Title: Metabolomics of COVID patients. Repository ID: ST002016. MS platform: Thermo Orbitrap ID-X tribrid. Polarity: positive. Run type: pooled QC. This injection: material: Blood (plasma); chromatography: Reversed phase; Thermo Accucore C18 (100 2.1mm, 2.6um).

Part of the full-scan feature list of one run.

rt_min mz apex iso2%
0.74 360.848 1.4e5 -
0.75 232.928 1.7e6 -
0.75 344.876 1.1e6 -
0.75 328.898 8.9e5 12
0.75 301.141 5.6e5 -
0.75 218.911 3.8e5 -
0.75 458.856 2.9e5 -
0.75 312.921 2.3e5 -
0.75 474.833 1.9e5 -
0.76 147.113 1.0e6 -
0.76 130.086 5.4e5 -
0.76 116.071 4.4e5 -
0.76 317.115 1.8e5 -
0.77 282.905 1.1e6 -
0.77 266.928 8.8e5 -
0.77 402.902 5.3e5 13
0.77 470.889 2.4e5 -
0.77 396.885 2.2e5 -
0.77 250.950 2.0e5 34
0.77 412.863 1.5e5 -
0.78 152.947 8.5e5 -
0.78 334.915 6.8e5 14
0.78 350.892 6.7e5 -
0.78 418.880 4.4e5 -
0.78 486.867 2.2e5 -
0.78 318.938 1.7e5 -
0.79 204.957 1.1e6 13
0.79 293.151 3.0e5 -
0.79 309.125 1.6e5 -
0.80 424.896 1.5e6 8
0.80 356.909 1.2e6 9
0.80 408.919 8.9e5 14
0.80 340.932 7.6e5 13
0.80 440.870 7.5e5 7
0.80 372.883 6.0e5 10
0.80 492.884 5.5e5 -
0.80 320.870 4.0e5 -
0.80 508.858 3.7e5 -
0.80 476.907 3.3e5 -
0.80 560.871 2.0e5 -
0.80 456.844 1.9e5 -
0.80 544.894 1.8e5 -
0.81 498.901 1.4e6 -
0.81 394.874 9.0e5 -
0.81 190.912 8.1e5 -
0.81 514.875 7.2e5 -
0.81 294.939 6.8e5 -
0.81 462.862 6.2e5 12
0.81 566.888 4.6e5 -
0.81 326.887 3.1e5 -
0.81 530.849 2.2e5 -
0.81 582.863 2.0e5 -
0.82 106.951 1.6e6 -
0.82 112.896 1.6e6 -
0.82 80.948 1.5e6 -
0.82 310.913 7.4e5 8
0.82 255.978 1.8e5 -
0.82 327.052 1.6e5 -
0.82 482.855 1.5e5 -
0.83 420.885 1.7e6 29
0.83 488.872 6.8e5 -
0.83 504.846 4.3e5 -
0.83 274.873 4.2e5 -
0.83 124.923 4.0e5 -
0.83 346.881 2.3e5 -
0.83 556.860 2.3e5 -
0.83 414.868 2.0e5 -
0.83 506.844 1.9e5 -
0.83 262.916 1.9e5 -
0.83 280.890 1.6e5 -
0.83 490.869 1.5e5 -
0.83 572.834 1.5e5 -
0.83 398.890 1.5e5 -
0.84 352.898 1.3e6 -
0.84 436.859 1.1e6 37
0.84 368.871 1.1e6 33
0.84 278.893 5.1e5 -
0.84 354.895 4.8e5 -
0.84 478.844 4.0e5 -
0.84 384.845 3.7e5 -
0.84 452.833 3.6e5 -
0.84 294.867 3.5e5 -
0.84 480.841 2.4e5 -
0.84 386.843 1.8e5 -
0.84 520.820 1.5e5 -
0.85 250.868 1.4e6 -
0.85 410.856 8.8e5 -
0.85 412.853 5.1e5 -
0.86 177.061 5.9e5 -
0.86 342.869 5.3e5 -
0.86 400.827 4.3e5 -
0.86 155.079 4.1e5 -
0.86 344.866 3.5e5 -
0.86 193.035 1.8e5 -
0.86 470.812 1.5e5 -
0.87 191.077 1.3e6 -
0.87 418.798 5.5e5 -
0.87 164.930 4.9e5 -
0.87 402.824 4.8e5 -
0.87 207.051 3.6e5 -
0.87 408.770 3.0e5 -
0.87 392.795 2.4e5 -
0.87 100.917 1.8e5 -
0.87 420.795 1.8e5 -
0.87 468.815 1.6e5 -
0.88 222.868 1.8e6 -
0.88 206.894 1.8e6 -
0.88 224.865 1.2e6 -
0.88 208.891 1.2e6 -
0.88 416.801 5.4e5 -
0.88 116.891 4.8e5 -
0.88 484.789 2.2e5 -
0.88 334.837 2.2e5 -
0.88 486.786 2.1e5 -
0.88 348.814 2.0e5 -
0.88 282.824 2.0e5 -
0.88 146.165 1.9e5 -
0.88 476.757 1.8e5 -
0.88 210.888 1.6e5 -
0.88 410.767 1.6e5 -
0.88 252.866 1.5e5 -
0.89 104.992 7.9e5 -
0.89 180.904 4.4e5 -
0.89 360.840 4.3e5 -
0.89 264.853 2.4e5 -
0.89 376.814 2.4e5 -
0.89 226.862 2.1e5 -
0.89 406.772 2.0e5 -
0.89 276.879 1.9e5 -
0.89 332.840 1.8e5 -
0.89 424.743 1.5e5 -
0.90 264.845 1.1e6 -
0.90 426.830 8.9e5 61
0.90 238.842 8.3e5 -
0.90 358.843 6.1e5 -
0.90 240.839 5.6e5 -
0.90 266.842 4.7e5 -
0.90 254.816 3.9e5 -
0.90 442.804 3.8e5 -
0.90 434.772 3.3e5 -
0.90 256.813 3.2e5 -
0.90 432.775 3.1e5 -
0.90 290.855 3.1e5 -
0.90 350.811 2.8e5 -
0.90 274.881 2.8e5 -
0.90 266.850 2.7e5 -
0.90 300.884 2.4e5 -
0.90 236.892 2.3e5 -
0.90 292.852 2.1e5 -
0.90 280.827 1.9e5 -
0.90 500.763 1.5e5 -
0.90 366.785 1.5e5 -
0.91 114.894 8.1e5 -
0.91 98.920 5.0e5 -
0.91 169.095 4.6e5 -
0.91 374.816 3.3e5 -
0.91 120.003 3.2e5 -
0.91 494.817 3.2e5 -
0.91 185.960 2.8e5 -
0.91 444.801 2.8e5 -
0.91 496.815 2.3e5 -
0.91 148.935 1.9e5 -
0.91 285.968 1.7e5 -
0.91 147.025 1.5e5 -
0.91 510.791 1.5e5 -
0.91 202.068 1.5e5 -
0.93 144.063 1.5e6 -
0.93 197.101 8.2e5 -
0.93 200.041 7.6e5 -
0.93 183.110 7.1e5 -
0.93 214.056 5.1e5 -
0.93 269.994 4.9e5 -
0.93 149.993 3.8e5 -
0.93 216.015 3.3e5 -
0.93 327.015 3.1e5 -
0.93 150.014 2.8e5 -
0.93 284.910 2.6e5 -
0.93 259.028 2.6e5 -
0.93 235.057 2.4e5 -
0.93 342.989 1.9e5 -
0.93 275.939 1.6e5 -
0.93 222.988 1.6e5 -
0.93 230.030 1.5e5 -
0.94 189.160 1.6e6 -
0.94 145.047 1.4e6 -
0.94 241.009 1.3e6 5
0.94 188.176 9.9e5 -
0.94 164.029 8.8e5 -
0.94 165.013 8.7e5 -
0.94 135.003 8.3e5 -
0.94 120.966 6.4e5 -
0.94 178.059 5.6e5 -
0.94 116.992 5.4e5 -
0.94 271.040 5.1e5 -
0.94 172.980 4.9e5 -
0.94 192.074 4.6e5 -
0.94 129.015 4.6e5 -
0.94 148.035 3.9e5 -
0.94 150.977 3.6e5 -
0.94 180.003 3.6e5 -
